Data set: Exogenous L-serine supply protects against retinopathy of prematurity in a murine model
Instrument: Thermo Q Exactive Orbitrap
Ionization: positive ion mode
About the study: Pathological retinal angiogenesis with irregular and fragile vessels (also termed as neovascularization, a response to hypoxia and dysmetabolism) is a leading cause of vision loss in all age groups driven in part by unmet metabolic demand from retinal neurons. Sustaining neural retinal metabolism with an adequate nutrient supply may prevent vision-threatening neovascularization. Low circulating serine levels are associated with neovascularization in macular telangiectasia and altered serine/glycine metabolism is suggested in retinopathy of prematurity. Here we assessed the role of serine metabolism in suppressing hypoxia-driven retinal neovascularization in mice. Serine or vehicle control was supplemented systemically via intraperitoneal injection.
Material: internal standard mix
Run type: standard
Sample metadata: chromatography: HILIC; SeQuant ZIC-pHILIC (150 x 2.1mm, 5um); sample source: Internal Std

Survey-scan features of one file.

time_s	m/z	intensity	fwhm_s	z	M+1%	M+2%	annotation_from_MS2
341	114.066	7.3e4	5	-	-	-
344	192.985	1.2e5	11	-	-	-
344	239.980	8.6e4	9	-	-	-
345	130.086	2.7e5	18	1	5	-
353	171.149	3.2e5	21	-	-	-
354	245.020	2.4e6	22	1	3	12
354	119.994	7.3e5	22	1	3	9
354	306.941	5.0e5	24	-	-	-
354	308.940	2.2e5	24	-	-	-
357	179.103	6.9e4	20	-	-	-
360	91.026	6.1e4	18	-	-	-
361	138.034	1.4e5	18	-	-	-
367	268.103	9.5e4	26	1	10	-
367	118.066	9.2e4	26	-	-	-
367	111.056	7.3e4	46	-	-	-
370	98.072	2.5e5	8	-	-	-
370	121.040	1.5e5	16	1	5	-
370	112.087	1.1e5	8	-	-	-
370	140.082	8.0e4	8	-	-	-
370	137.082	7.5e4	8	-	-	-
371	139.050	8.7e4	17	1	6	-
373	182.190	1.1e5	19	1	13	-
375	103.955	1.3e5	50	-	-	-
378	118.066	8.3e4	19	-	-	-
379	349.074	1.0e5	173	-	-	-
397	98.072	5.1e5	6	-	-	-
397	101.071	2.9e5	6	-	-	-
397	73.077	2.4e5	6	-	-	-
397	140.082	1.5e5	6	-	-	-
397	75.056	1.4e5	6	-	-	-
397	112.087	1.4e5	6	-	-	-
397	87.056	1.0e5	6	-	-	-
397	113.071	9.4e4	6	-	-	-
397	114.066	9.3e4	6	-	-	-
397	126.066	7.5e4	6	-	-	-
397	137.082	7.5e4	6	-	-	-
400	130.159	7.0e6	19	1	9	-	C8H20N+
404	98.072	7.6e5	5	-	-	-
404	110.071	4.2e5	5	-	-	-
404	97.076	4.0e5	5	-	-	-
404	122.071	3.6e5	5	-	-	-
404	112.087	3.5e5	5	-	-	-
404	137.082	3.0e5	5	-	-	-
404	140.082	2.2e5	5	-	-	-
404	111.092	1.5e5	5	-	-	-
404	126.066	1.5e5	5	-	-	-
404	136.087	1.4e5	5	-	-	-
404	114.066	1.4e5	5	-	-	-
404	95.061	1.3e5	5	-	-	-
404	113.071	1.2e5	5	-	-	-
404	154.097	1.2e5	5	-	-	-
404	85.077	1.1e5	5	-	-	-
404	125.082	1.1e5	5	-	-	-
404	128.082	9.8e4	5	-	-	-
404	138.066	9.7e4	5	-	-	-
404	100.051	7.9e4	5	-	-	-
404	109.076	7.7e4	5	-	-	-
404	139.098	6.9e4	11	-	-	-
404	179.092	6.5e4	8	-	-	-
404	149.082	6.4e4	5	-	-	-
404	156.077	6.3e4	8	-	-	-
404	123.067	6.3e4	5	-	-	-
404	170.092	5.8e4	5	-	-	-
405	130.133	6.2e4	8	-	-	-
412	263.037	7.7e4	179	-	-	-
414	98.072	7.6e5	5	-	-	-
414	101.071	5.2e5	5	-	-	-
414	73.077	3.9e5	5	-	-	-
414	75.056	2.8e5	5	-	-	-
414	84.056	2.2e5	5	-	-	-
414	140.082	2.2e5	5	-	-	-
414	112.087	2.1e5	5	-	-	-
414	87.056	1.7e5	5	-	-	-
414	97.076	1.7e5	5	-	-	-
414	110.071	1.6e5	5	-	-	-
414	113.071	1.4e5	5	-	-	-
414	114.066	1.3e5	5	-	-	-
414	122.071	1.2e5	5	-	-	-
414	88.051	1.0e5	338	-	-	-
414	89.071	1.0e5	5	-	-	-
414	137.082	9.8e4	7	-	-	-
414	128.082	9.4e4	7	-	-	-
414	126.066	9.1e4	5	-	-	-
414	85.040	8.1e4	7	-	-	-
414	100.051	8.0e4	5	-	-	-
414	85.077	7.9e4	5	-	-	-
414	115.087	7.1e4	5	-	-	-
414	116.082	7.1e4	8	-	-	-
414	156.076	6.4e4	5	-	-	-
414	154.097	6.0e4	5	-	-	-
414	131.081	6.0e4	9	-	-	-
414	130.061	5.9e4	5	-	-	-
418	281.047	1.6e5	179	-	-	-
418	190.050	7.3e4	137	-	-	-
421	98.072	1.9e5	5	-	-	-
421	112.087	7.5e4	5	-	-	-
424	229.050	4.8e5	97	1	7	-
428	132.102	1.6e5	24	-	-	-
428	103.955	1.3e5	13	-	-	-
428	114.066	1.2e5	16	-	-	-
430	150.112	1.3e6	15	1	5	-
430	124.087	2.5e5	68	1	6	-
433	129.078	1.0e5	7	-	-	-
433	176.070	9.6e4	5	-	-	-
434	112.051	2.6e5	462	-	-	-
436	122.081	1.8e6	123	1	3	-
436	129.131	1.1e5	8	-	-	-
436	176.156	1.0e5	8	-	-	-
437	254.090	7.4e4	17	-	-	-
438	158.089	1.2e5	17	-	-	-
438	98.078	1.0e5	16	-	-	-
438	110.078	9.5e4	18	-	-	-
438	152.107	8.0e4	16	-	-	-
440	176.113	1.3e7	18	1	0	-
440	129.104	1.2e7	18	1	0	-
440	111.081	1.4e6	17	-	-	-
440	128.101	9.7e5	18	-	-	-
440	220.077	1.1e5	19	-	-	-
441	175.110	1.2e6	17	-	-	-
441	124.085	4.1e5	17	-	-	-
441	140.079	1.2e5	16	-	-	-
442	114.073	9.9e4	17	-	-	-
445	168.089	7.9e4	16	-	-	-
445	129.130	7.6e4	10	-	-	-
445	176.154	7.0e4	10	-	-	-
450	137.081	9.2e4	13	-	-	-
452	98.072	2.6e5	5	-	-	-
452	73.077	1.8e5	5	-	-	-
452	101.071	1.6e5	5	-	-	-
452	97.076	8.3e4	5	-	-	-
452	83.061	6.8e4	33	-	-	-
452	75.056	6.7e4	5	-	-	-
452	140.082	6.7e4	5	-	-	-
454	153.071	1.0e5	15	-	-	-
458	190.107	2.0e5	257	-	-	-
462	136.063	3.1e5	14	-	-	-
462	103.955	1.4e5	29	-	-	-
462	89.055	7.2e4	11	-	-	-
464	130.050	8.8e4	14	1	8	-
469	103.955	1.3e5	11	-	-	-
479	139.090	6.0e4	8	-	-	-
482	91.107	1.2e5	15	-	-	-
483	139.119	7.9e6	16	1	0	-
483	92.111	3.3e6	16	1	0	-
483	138.116	3.1e5	16	-	-	-
486	183.082	6.6e4	16	-	-	-
490	105.954	6.1e4	27	-	-	-
491	103.955	1.3e5	15	-	-	-
498	124.087	2.2e5	60	1	7	-
500	103.955	1.2e5	14	-	-	-
505	168.089	3.1e5	14	-	-	-
506	123.092	9.6e4	33	-	-	-
508	92.126	6.9e4	12	-	-	-
510	213.113	1.1e5	12	1	10	-
510	92.094	6.7e4	8	-	-	-
512	91.107	1.5e5	15	-	-	-
513	139.119	8.3e6	15	1	0	-
513	92.111	5.6e6	15	1	0	-
513	138.115	2.3e5	15	-	-	-
513	74.087	1.1e5	12	-	-	-
516	103.955	9.6e4	7	-	-	-
516	156.107	9.5e4	16	-	-	-
516	139.988	8.4e4	14	-	-	-
516	92.127	6.4e4	8	-	-	-
519	207.017	6.4e4	14	-	-	-
519	153.071	6.3e4	12	-	-	-
520	156.072	1.2e7	15	-	-	-
520	138.048	4.2e6	15	-	-	-
520	109.063	1.3e6	15	-	-	-
520	168.068	6.3e5	481	-	-	-
520	158.067	5.3e5	15	-	-	-
520	155.068	4.8e5	15	-	-	-
520	107.066	1.9e5	14	-	-	-
520	91.040	1.6e5	14	-	-	-
520	103.955	1.1e5	11	-	-	-
520	157.071	7.6e4	14	-	-	-
520	200.035	7.6e4	15	-	-	-
521	140.044	1.7e5	14	-	-	-
521	137.045	1.6e5	14	-	-	-
524	156.036	1.0e5	16	-	-	-
527	139.050	3.7e5	10	1	5	-
539	104.071	4.9e5	385	-	-	-
545	103.955	1.3e5	17	-	-	-
549	235.912	3.2e5	155	1	5	-
549	152.056	8.0e4	18	-	-	-
550	233.914	3.8e5	155	-	-	-
552	103.955	1.3e5	17	-	-	-
553	237.911	7.0e4	157	-	-	-
559	124.087	1.9e5	12	-	-	-
567	105.954	5.8e4	19	-	-	-
568	103.955	1.4e5	15	-	-	-
573	118.086	9.0e5	14	1	5	-
578	229.050	4.5e5	196	-	-	-
578	128.953	6.5e4	53	-	-	-
579	124.087	1.9e5	11	-	-	-
588	149.023	5.4e5	8	1	7	-
588	282.119	1.1e5	10	1	13	-
591	124.100	5.4e6	14	1	0	-
591	77.092	3.7e6	14	1	0	-
591	123.097	1.8e5	13	-	-	-
592	76.088	1.0e5	13	-	-	-
595	192.108	6.8e6	13	-	-	-
595	145.099	2.4e6	13	-	-	-
595	174.084	1.8e6	13	-	-	-
595	130.067	1.1e6	13	-	-	-
595	156.074	4.8e5	8	-	-	-
595	98.078	4.5e5	13	-	-	-
595	101.070	2.7e5	13	-	-	-
595	236.071	1.7e5	14	-	-	-
595	144.096	1.5e5	13	-	-	-
595	214.090	1.3e5	13	-	-	-
595	173.081	1.1e5	14	-	-	-
596	127.076	6.1e5	13	-	-	-
596	191.105	4.9e5	13	-	-	-
596	124.085	1.1e5	11	-	-	-
598	103.955	1.1e5	20	-	-	-
616	145.099	8.7e4	7	-	-	-
617	103.955	1.2e5	32	-	-	-
620	203.052	2.9e5	14	1	6	-
634	128.953	8.4e4	74	-	-	-
642	122.108	2.5e5	11	-	-	-
644	122.059	2.3e5	6	-	-	-
646	122.084	3.3e7	12	1	0	-
646	75.076	4.5e6	12	-	-	-
646	121.081	1.1e6	12	-	-	-
646	116.071	1.7e5	12	1	5	-
646	121.087	1.6e5	12	-	-	-
646	74.073	1.2e5	11	-	-	-
646	166.048	7.5e4	9	-	-	-
658	205.068	7.8e4	12	-	-	-
658	172.067	7.7e4	19	-	-	-
660	205.990	5.8e4	8	-	-	-
664	103.955	1.0e5	19	-	-	-
665	124.087	1.8e5	94	-	-	-
674	148.060	2.5e5	11	1	4	-
674	198.038	1.0e5	10	-	-	-
674	103.955	8.8e4	6	-	-	-
674	130.050	7.2e4	13	-	-	-
674	84.045	6.6e4	17	-	-	-
675	154.074	2.7e6	11	-	-	-
675	136.063	8.3e5	10	-	-	-
675	89.055	7.9e5	11	-	-	-
675	153.071	9.1e4	11	-	-	-
679	134.045	1.2e5	11	-	-	-
679	92.047	7.6e4	11	-	-	-
681	139.055	3.9e5	12	-	-	-
681	183.019	7.7e4	11	-	-	-
682	185.164	1.5e5	21	1	9	-
682	103.955	9.5e4	12	-	-	-
690	136.063	5.9e5	8	-	-	-
692	120.066	6.5e4	15	-	-	-
693	107.066	4.9e5	14	-	-	-
693	103.955	8.5e4	6	-	-	-
694	125.076	2.2e6	14	1	0	-
694	78.068	5.8e5	14	-	-	-
694	169.040	8.1e4	17	-	-	-
694	124.073	6.6e4	14	-	-	-
696	124.087	1.7e5	21	-	-	-
696	134.045	1.1e5	11	-	-	-
702	281.048	1.5e5	196	-	-	-
702	103.956	1.0e5	9	-	-	-
703	72.081	2.1e5	227	-	-	-
703	132.065	7.5e4	11	-	-	-
703	174.087	6.1e4	75	-	-	-
708	124.087	1.7e5	424	-	-	-
708	252.143	7.7e4	130	-	-	-
708	162.112	5.8e4	10	-	-	-
710	239.001	2.4e5	198	-	-	-
713	128.953	8.0e4	32	-	-	-
718	103.955	1.0e5	18	-	-	-
721	94.062	2.0e6	11	-	-	-
722	90.055	5.9e4	15	-	-	-
724	158.154	5.5e5	13	1	8	-
724	103.955	8.8e4	10	-	-	-
725	132.077	1.5e6	11	1	3	1
728	169.058	9.2e4	10	-	-	-
731	365.104	1.7e6	11	1	11	2
731	147.076	1.5e6	11	1	5	-
731	130.050	1.4e6	11	1	5	1
731	84.045	4.0e5	11	1	4	-
731	381.078	3.1e5	11	1	11	6
732	360.149	1.2e5	11	1	13	-
734	133.061	7.3e4	11	-	-	-
735	103.955	7.8e4	5	-	-	-
736	220.925	5.8e4	17	-	-	-
738	148.060	7.4e4	32	-	-	-
738	142.948	7.2e4	40	-	-	-
739	103.955	1.0e5	7	-	-	-
750	118.079	1.5e6	30	-	-	-
750	156.076	1.4e6	32	1	5	1
752	200.997	1.9e5	44	-	-	-
752	256.927	1.0e5	20	-	-	-
752	89.068	1.0e5	30	-	-	-
752	316.894	6.9e4	33	-	-	-
753	165.088	4.5e6	30	-	-	-
753	110.071	5.3e5	30	1	5	-
753	280.963	7.2e4	19	-	-	-
753	98.985	6.6e4	64	-	-	-
754	164.084	1.7e5	29	-	-	-
754	258.109	1.0e5	11	1	8	-
754	83.061	7.4e4	77	-	-	-
756	189.123	1.0e5	157	-	-	-
761	106.050	1.5e5	11	1	5	-
762	110.057	1.8e6	12	-	-	-
762	92.047	1.7e5	11	-	-	-
762	86.065	1.1e5	12	-	-	-
765	79.044	4.7e5	11	-	-	-
765	76.040	1.2e5	11	-	-	-
768	146.092	9.5e4	22	-	-	-
769	254.938	1.0e5	57	-	-	-
769	198.943	9.6e4	87	-	-	-
772	176.961	5.5e5	49	-	-	-
772	103.955	1.0e5	27	-	-	-
774	277.102	2.9e5	10	1	9	-
778	249.045	9.8e4	14	-	-	-
779	142.938	7.9e4	18	-	-	-
790	185.114	2.1e5	10	-	-	-
790	167.090	1.7e5	10	-	-	-
790	159.076	1.7e5	10	1	5	-
790	176.103	1.6e5	10	1	5	-
790	164.084	5.9e4	36	-	-	-
791	142.026	6.7e5	15	1	2	-
791	164.008	1.5e5	18	-	-	-
791	220.003	1.5e5	16	-	-	-
791	103.955	8.0e4	7	-	-	-
792	104.071	6.2e5	14	1	4	-
794	86.061	1.8e5	12	1	5	-
794	87.045	1.5e5	10	-	-	-
799	103.955	8.4e4	10	-	-	-
805	427.094	8.6e4	10	1	13	-
808	103.955	8.5e4	13	-	-	-
816	142.948	6.0e4	152	-	-	-
823	613.158	2.8e5	8	1	21	7
823	307.082	2.2e5	8	-	-	-
824	184.073	2.4e6	22	1	4	1
824	262.050	2.1e5	18	1	6	3
824	635.140	6.2e4	10	1	22	-
834	220.925	6.2e4	201	-	-	-
845	399.144	1.7e5	22	1	14	4
850	103.955	8.3e4	6	-	-	-
855	103.955	8.0e4	7	-	-	-
862	103.955	8.3e4	8	-	-	-
874	103.955	8.5e4	17	-	-	-
904	103.955	7.5e4	5	-	-	-
911	106.087	1.2e5	33	-	-	-
921	103.955	8.7e4	29	-	-	-
928	90.092	1.5e5	21	1	3	-
944	344.058	5.5e5	8	1	11	2
944	322.076	4.6e5	8	1	10	-
944	360.032	1.1e5	8	1	11	-
951	297.022	6.3e4	158	-	-	-
955	103.955	7.6e4	22	-	-	-
959	103.955	8.3e4	12	-	-	-
962	138.105	5.9e4	7	-	-	-
968	229.050	4.5e5	169	-	-	-
968	225.126	6.5e4	275	-	-	-
969	281.048	2.3e5	151	-	-	-
969	138.105	9.1e4	16	-	-	-
969	130.097	6.7e4	25	-	-	-
969	263.082	6.7e4	124	-	-	-
973	103.955	7.8e4	7	-	-	-
979	247.108	8.7e4	100	-	-	-
979	103.955	7.5e4	5	-	-	-
979	128.953	7.4e4	149	-	-	-
985	72.081	2.5e5	196	-	-	-
985	103.955	7.5e4	8	-	-	-
994	239.001	3.6e5	167	1	4	7
995	263.037	1.0e5	149	-	-	-
995	103.955	7.7e4	15	-	-	-
1006	257.932	3.2e6	16	1	0	2
1006	514.858	1.2e5	11	-	-	-
1006	274.959	1.0e5	15	-	-	-
1006	519.813	7.3e4	15	-	-	-
1006	497.831	6.3e4	11	-	-	-
1007	262.887	7.0e5	23	-	-	-
1007	335.909	1.1e5	19	-	-	-
1007	103.955	8.6e4	7	-	-	-
1009	278.861	9.0e4	23	-	-	-
1011	199.008	8.4e4	375	-	-	-
1013	223.045	1.7e5	412	-	-	-
1014	284.869	2.0e5	39	-	-	-
1014	300.843	6.4e4	34	-	-	-
1014	174.972	5.9e4	367	-	-	-
1017	197.988	3.0e5	415	-	-	-
1017	103.955	7.0e4	7	-	-	-
1030	103.955	7.7e4	14	-	-	-
1040	103.955	7.9e4	10	-	-	-
1047	103.955	7.8e4	8	-	-	-
1052	103.955	7.6e4	5	-	-	-
1059	103.955	7.3e4	5	-	-	-
1069	103.955	7.9e4	18	-	-	-
1089	104.107	1.2e6	29	1	5	-
1091	224.094	2.5e5	505	-	-	-
1091	137.071	1.0e5	19	-	-	-
1102	281.048	2.3e5	254	-	-	-
1121	239.001	4.1e5	257	-	-	-
1124	103.955	7.9e4	33	-	-	-
1137	337.898	1.1e5	12	-	-	-
1143	103.955	7.4e4	29	-	-	-
1145	263.037	1.0e5	257	-	-	-
